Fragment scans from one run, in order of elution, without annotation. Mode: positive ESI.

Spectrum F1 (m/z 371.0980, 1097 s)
mz        Height
91.0567   9
266.9969  5
268.9762  6
285.0073  75
287.1617  33
299.0592  5
315.1565  100
355.0666  28

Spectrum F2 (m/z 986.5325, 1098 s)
mz        Height
665.5349  5
741.4127  5
759.4724  9
819.5551  11
927.5306  5
951.6090  17
968.6476  6
969.5760  100

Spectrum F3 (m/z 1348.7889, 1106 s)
mz        Height
273.1758  5
401.3960  8
473.3018  40
513.3399  15
673.4520  19
713.3950  48
855.8503  12
873.5501  30
896.5303  10
1000.7149 7
1001.5239 11
1055.6864 7
1113.7113 29
1201.6510 6
1242.0427 5
1313.9564 100

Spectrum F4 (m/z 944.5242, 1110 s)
mz        Height
419.3679  14
472.3569  12
549.3480  61
615.4010  9
684.6311  12
703.4932  49
749.5204  7
759.4402  9
793.5391  38
808.6281  10
809.7010  13
821.6621  8
828.6164  8
833.5419  46
843.6241  10
872.7047  7
881.6844  8
884.6069  8
888.6074  21
909.4385  26
926.5022  88
927.6195  100

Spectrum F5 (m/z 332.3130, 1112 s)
mz        Height
122.0201  64
136.0228  12
240.2789  7
271.2128  6
284.2588  100
314.2747  59
314.9247  7

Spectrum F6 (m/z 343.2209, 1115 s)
mz        Height
223.0863  5
231.0941  6
233.1324  7
240.2622  27
243.2245  5
245.1318  4
259.2110  7
269.1675  6
273.1933  5
285.1869  6
286.1641  12
287.1335  41
297.2289  7
299.2654  5
301.1869  9
307.1823  18
313.1238  6
315.2253  66
324.3498  7
325.2020  100
326.2611  5
326.9339  13

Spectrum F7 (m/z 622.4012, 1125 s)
mz        Height
150.9605  9
165.1114  4
184.0293  100
184.8585  4
195.0544  4
209.0851  5
238.9772  4
283.0253  11
305.2114  13
349.2323  4
465.1887  38
496.4505  7
511.2013  4
604.4157  14
605.3776  27
613.6423  5

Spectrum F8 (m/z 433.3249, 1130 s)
mz        Height
333.2380  100
345.2256  7
363.2414  68
403.3144  17
415.3291  26

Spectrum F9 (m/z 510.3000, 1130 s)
mz        Height
104.1062  21
184.0718  96
191.0325  11
247.0941  26
248.0973  5
367.2810  24
368.2838  19
369.2872  100
492.3377  4

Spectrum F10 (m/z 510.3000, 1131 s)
mz        Height
184.0273  5
247.0849  4
367.2951  24
368.2951  27
369.2741  100
369.9443  4
492.3739  11
493.3348  5

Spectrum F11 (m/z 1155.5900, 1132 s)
mz        Height
325.1581  5
419.2089  14
420.2978  7
569.4195  5
610.3414  7
703.4483  13
704.3796  17
741.4398  5
742.5138  16
759.4241  8
760.4174  17
834.4906  8
853.5969  5
854.5029  11
894.4599  5
987.5605  5
988.5497  27
1004.5734 17
1026.5074 29
1044.6085 57
1120.5599 45
1138.6141 100

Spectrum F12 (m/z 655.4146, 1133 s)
mz        Height
95.0841   5
111.0432  5
119.0856  5
129.0535  7
183.0999  16
184.0719  100
185.0756  14
201.1102  7
219.1723  18
255.1580  12
259.1670  19
298.3074  23
324.3036  10
340.3029  5
543.1901  4
580.8822  17
596.9103  27
614.9183  5
637.9734  28

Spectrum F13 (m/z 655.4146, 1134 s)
mz        Height
184.0632  17
255.1480  7
259.1454  19
298.2683  8
455.2931  6
581.3904  10
596.9135  4
599.3682  44
600.4658  5
625.5340  4
637.4569  100
638.3312  21

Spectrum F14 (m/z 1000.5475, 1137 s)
mz        Height
265.2911  7
457.2852  4
475.2493  19
549.3420  100
569.3054  16
741.4286  47
759.5356  59
793.5148  12
833.5738  39
965.5789  30
982.5217  6
983.6899  5

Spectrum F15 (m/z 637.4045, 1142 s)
mz        Height
203.0572  9
259.1264  100
260.1017  5
581.3652  16
637.4066  53

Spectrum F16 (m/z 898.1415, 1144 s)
mz        Height
339.9800  11
524.1213  100
542.1118  7
881.0279  11

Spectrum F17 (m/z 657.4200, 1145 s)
mz        Height
260.1573  4
299.3281  6
341.3559  5
357.1161  6
521.3190  6
583.4314  5
597.2940  7
597.9573  6
599.2066  13
601.3770  16
611.4549  8
621.3516  6
622.3614  9
627.5284  14
639.3287  100
640.2767  52
647.9873  4

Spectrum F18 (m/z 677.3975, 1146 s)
mz        Height
183.9992  17
617.4182  72
647.3890  4
659.4880  10
660.4478  100

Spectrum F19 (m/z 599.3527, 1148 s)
mz        Height
184.1628  12
259.2058  21
265.1395  9
269.2658  6
313.2390  68
339.2816  9
385.2674  6
470.1820  19
475.3997  6
487.2528  7
525.4443  9
526.4362  10
529.4292  6
539.3343  10
543.3680  44
553.3155  11
563.3881  9
564.3846  6
569.4861  9
581.2781  97
582.3565  100
590.5311  52

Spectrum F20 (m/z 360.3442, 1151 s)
mz        Height
122.0322  6
298.2679  72
304.2439  100
324.2535  9
342.2523  29
343.1683  5

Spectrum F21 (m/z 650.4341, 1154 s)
mz        Height
184.0197  100
307.2097  19
632.5143  6
633.4603  60

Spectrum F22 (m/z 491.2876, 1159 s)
mz        Height
183.0398  9
193.1354  16
221.1062  33
239.1171  22
417.2274  26
435.2312  100
447.2970  12
455.2901  16
473.3034  66

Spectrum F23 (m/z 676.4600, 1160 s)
mz        Height
119.0846  16
184.0719  100

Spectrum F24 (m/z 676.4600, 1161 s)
mz        Height
184.0045  73
477.1714  5
545.2761  14
546.2891  58
547.3118  56
563.1620  6
564.2878  31
585.3843  12
601.5062  7
602.4398  50
603.3811  100
641.4564  30
658.3541  16
659.4373  90

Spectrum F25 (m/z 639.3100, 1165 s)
mz        Height
219.1725  67
259.1672  4
337.0208  8
338.0244  7
393.0828  11
394.0863  13
395.0889  8
470.1172  6
471.1194  5
525.1764  11
526.1796  45
527.1821  47
527.2961  12
581.2371  7
582.2417  67
583.2446  100
583.3569  20
639.3070  9

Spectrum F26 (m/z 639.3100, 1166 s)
mz        Height
581.5450  19
582.3065  100
583.2142  44

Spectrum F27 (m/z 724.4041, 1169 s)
mz        Height
361.2309  24
364.2486  100
637.3674  6
675.5638  6
681.5215  5
689.5391  5
690.5107  7
692.4825  7
706.5007  33
707.4646  34

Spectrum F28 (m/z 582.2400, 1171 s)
mz        Height
147.1158  21
148.1192  11
239.0452  19
240.0486  10
259.1676  6
337.0214  100
338.0248  53
393.0834  50
394.0868  44
413.0518  5
414.0549  5
469.1142  22
470.1177  43
525.1770  21
526.1803  77
582.2426  32

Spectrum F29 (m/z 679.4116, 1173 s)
mz        Height
184.0895  7
401.2395  10
619.4839  6
661.5072  29
662.4600  100

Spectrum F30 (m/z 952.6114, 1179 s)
mz        Height
398.1439  5
548.4106  5
655.4417  6
692.6080  11
728.6867  8
769.3624  11
803.7148  5
811.7583  11
831.4119  6
851.6864  6
861.3952  8
867.5909  20
877.5812  10
887.5692  7
896.5977  12
899.6599  5
916.5810  5
917.5045  20
918.5728  7
923.7078  7
934.6543  47
935.7878  100

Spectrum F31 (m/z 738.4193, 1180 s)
mz        Height
361.3369  13
378.2841  35
553.5026  28
597.4864  28
604.4286  42
619.4535  10
637.3524  48
640.5656  21
645.3591  9
647.4857  10
664.6915  16
665.5450  8
675.6171  8
677.7950  10
678.7935  8
682.3671  11
692.4165  9
693.6284  8
695.4620  8
703.4778  15
720.3981  92
721.5327  100

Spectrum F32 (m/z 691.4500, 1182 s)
mz        Height
183.9868  13
505.2768  5
506.3478  7
544.3441  8
561.3652  30
562.2990  83
570.1841  7
571.0864  4
579.3236  6
600.3420  22
617.4233  27
618.3535  100
631.4301  31
632.4038  10
635.2642  7
655.4278  4
656.4651  9
661.4647  13
673.6048  37
674.4535  44
682.5534  71

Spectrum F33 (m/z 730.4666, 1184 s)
mz        Height
183.0360  5
201.0341  6
255.1161  39
313.1974  63
401.1813  11
455.2584  64
513.3516  100
641.4114  8
659.3473  9
713.4308  25

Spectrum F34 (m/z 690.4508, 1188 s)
mz        Height
505.1947  8
543.3993  10
561.3001  77
569.3834  7
599.3679  21
617.3076  100
631.3828  5
655.5067  8
672.6022  14
673.4376  20
681.6131  59

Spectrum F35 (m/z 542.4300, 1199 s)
mz        Height
139.0383  4
195.0916  45
196.0989  33
197.1019  9
281.1316  71
282.1437  89
283.1651  33
358.2158  55
359.2247  100
360.2485  48
367.1946  7
493.4396  4
494.4286  4
507.4238  5
523.4516  7
524.4781  14
525.3869  21

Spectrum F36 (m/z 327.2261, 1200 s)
mz        Height
133.1005  12
135.0759  11
174.9429  6
177.1871  7
215.0918  8
221.1804  7
243.0809  9
245.1434  8
250.9649  38
253.2058  7
257.1995  9
267.1723  8
269.2521  8
271.1357  77
281.1790  22
283.1587  13
284.2293  6
285.2352  17
291.1874  12
299.2650  19
309.1594  100
310.1982  8

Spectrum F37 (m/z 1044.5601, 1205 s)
mz        Height
289.1664  16
290.1886  13
291.2121  5
493.2028  28
494.3141  36
495.2636  17
573.3341  8
574.3024  10
575.3998  12
777.4893  18
778.4188  65
779.4058  100
858.5033  17
859.5917  37
911.3958  5
929.6148  10
1009.7342 8
1026.6761 10
1027.6429 20

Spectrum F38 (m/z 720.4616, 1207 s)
mz        Height
183.9935  30
599.3583  5
637.4461  16
655.4221  16
684.4554  11
702.5740  14
703.3226  100

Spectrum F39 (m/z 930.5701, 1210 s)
mz        Height
201.1177  7
255.1077  41
313.1968  60
401.1985  20
455.2609  69
513.3593  98
529.2822  5
601.3331  14
655.3937  73
713.4796  100
729.4089  7
783.5444  7
841.6078  17
913.5234  11

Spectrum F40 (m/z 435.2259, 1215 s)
mz        Height
305.0828  5
323.0921  17
361.1243  24
379.1239  100
379.7252  4
417.2243  13

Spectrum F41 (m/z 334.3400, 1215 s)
mz        Height
91.0537   35
92.0570   17
240.2671  34
241.2702  82
242.2738  7
334.3358  100

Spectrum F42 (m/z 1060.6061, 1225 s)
mz        Height
251.1570  5
265.2500  9
493.2733  4
535.3455  25
549.3998  23
617.5505  4
777.5809  7
819.4886  97
833.4682  100
834.2068  4
875.5444  5
1042.5609 4
1043.6708 27

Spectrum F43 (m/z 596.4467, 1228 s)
mz        Height
237.0587  7
281.0992  22
337.1724  100
338.1602  5
414.2255  30
578.3552  9
579.3500  4

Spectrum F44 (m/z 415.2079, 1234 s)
mz        Height
119.0564  100
127.0151  7
133.0218  5
277.0744  8
295.0732  27
397.2775  12

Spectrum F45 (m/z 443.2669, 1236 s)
mz        Height
288.2462  14
289.3361  4
386.2320  5
387.1933  100
388.2130  12
397.2263  4
424.2985  5
425.2913  30
426.2807  6

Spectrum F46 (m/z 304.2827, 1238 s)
mz        Height
118.0632  5
122.0349  87
135.0885  5
136.0511  19
233.1900  8
234.1533  5
247.1535  5
248.1790  13
249.0278  8
256.2375  89
257.2086  10
258.1838  21
262.2609  5
268.2368  6
269.1995  5
285.2594  16
286.2218  100
287.2258  48

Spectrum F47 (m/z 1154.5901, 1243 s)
mz        Height
1137.6060 100

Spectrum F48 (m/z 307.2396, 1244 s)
mz        Height
145.0699  9
195.1100  9
201.1350  30
251.0552  100
289.2183  10

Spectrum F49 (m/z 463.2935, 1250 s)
mz        Height
351.1879  4
389.2055  63
407.2365  100
445.3056  56

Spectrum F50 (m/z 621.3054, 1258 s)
mz        Height
565.2700  100
566.2524  28

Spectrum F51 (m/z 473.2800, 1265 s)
mz        Height
311.1191  30
323.1241  6
389.2300  100
399.2029  8
417.2240  25
455.2619  26

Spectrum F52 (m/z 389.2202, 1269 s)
mz        Height
129.0187  23
137.0251  6
263.1841  5
269.2690  5
270.2538  9
277.1585  6
288.2871  5
298.2647  24
299.2620  6
314.3720  7
315.2345  37
316.2917  7
319.2470  5
332.2510  66
333.1660  100
334.1408  5
343.3167  9
353.3581  8
361.2268  7
370.3568  13
371.2362  48
372.1746  8

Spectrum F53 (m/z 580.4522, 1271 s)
mz        Height
265.0833  6
321.1667  100
439.3087  4
525.1736  32
562.4230  6
571.5448  16

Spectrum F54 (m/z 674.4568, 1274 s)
mz        Height
184.1143  15
255.1877  9
313.2315  12
364.1735  9
510.0208  12
529.4799  20
533.3836  16
536.9606  58
545.2986  53
565.8367  53
566.4655  8
576.4332  8
583.4496  14
596.4377  11
601.3407  92
615.4229  7
618.4124  10
631.3608  12
639.1500  49
656.2797  76
657.4225  100
666.2763  12

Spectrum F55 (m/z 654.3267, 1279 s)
mz        Height
597.3999  8
598.3803  13
599.2863  5
635.6067  6
636.5715  28
637.3878  100
645.4615  4

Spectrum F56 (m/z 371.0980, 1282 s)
mz        Height
91.0567   17
266.9966  7
268.9764  10
281.0490  6
285.0074  100
299.0594  10
313.1775  5
315.1124  4
315.1567  38
355.0670  8

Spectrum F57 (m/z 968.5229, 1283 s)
mz        Height
289.2320  7
419.1770  8
493.3367  5
573.3640  27
703.3947  100
759.4700  10
817.4345  19
857.4683  44
895.5925  7
933.7367  9
950.7078  19
951.5838  67

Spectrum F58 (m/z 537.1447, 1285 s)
mz        Height
184.0031  9
277.1438  30
278.1785  6
281.0847  7
282.1108  8
327.1490  7
364.3266  13
382.3431  7
402.2581  7
463.2249  7
480.4766  7
481.2813  16
501.3743  35
504.0504  28
508.4279  7
518.4171  37
519.3365  59
520.1578  100
520.9442  12
521.9462  9
527.9946  51
529.0583  7

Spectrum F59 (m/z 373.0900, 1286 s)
mz        Height
303.2086  8
317.1588  9
327.1955  6
355.2665  16
356.3517  5
357.0503  100
357.6664  4

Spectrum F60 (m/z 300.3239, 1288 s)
mz        Height
177.0675  4
244.1527  69
272.3143  5
282.2474  100

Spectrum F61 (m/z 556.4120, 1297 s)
mz        Height
270.2444  100
297.1350  81
297.8206  4
374.2007  14
415.2741  13
538.3860  10
539.4214  11

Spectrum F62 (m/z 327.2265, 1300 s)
mz        Height
133.1124  12
135.0454  17
175.1364  9
215.1427  11
219.1983  5
221.1765  5
229.1969  6
243.1728  7
250.9777  40
253.2605  7
267.2666  8
269.2317  5
271.1291  100
281.1788  17
283.2582  9
285.1476  15
291.2362  11
298.2643  13
299.2496  31
308.2376  7
309.1821  88
310.2159  9

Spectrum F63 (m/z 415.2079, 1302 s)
mz        Height
119.0541  100
126.9944  7
132.9880  5
270.2726  5
277.0580  8
295.0821  29
397.2698  7

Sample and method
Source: Homo sapiens
Mass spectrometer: LTQ Orbitrap Velos
Preparation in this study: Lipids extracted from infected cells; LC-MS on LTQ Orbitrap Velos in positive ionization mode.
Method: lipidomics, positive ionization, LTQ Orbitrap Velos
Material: cells
Treatment: icSARS-CoV infection
Strain: 2B4
Dose: MOI 5
Time: 36 h post-infection
Title: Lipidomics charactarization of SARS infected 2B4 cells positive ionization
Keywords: proteomics
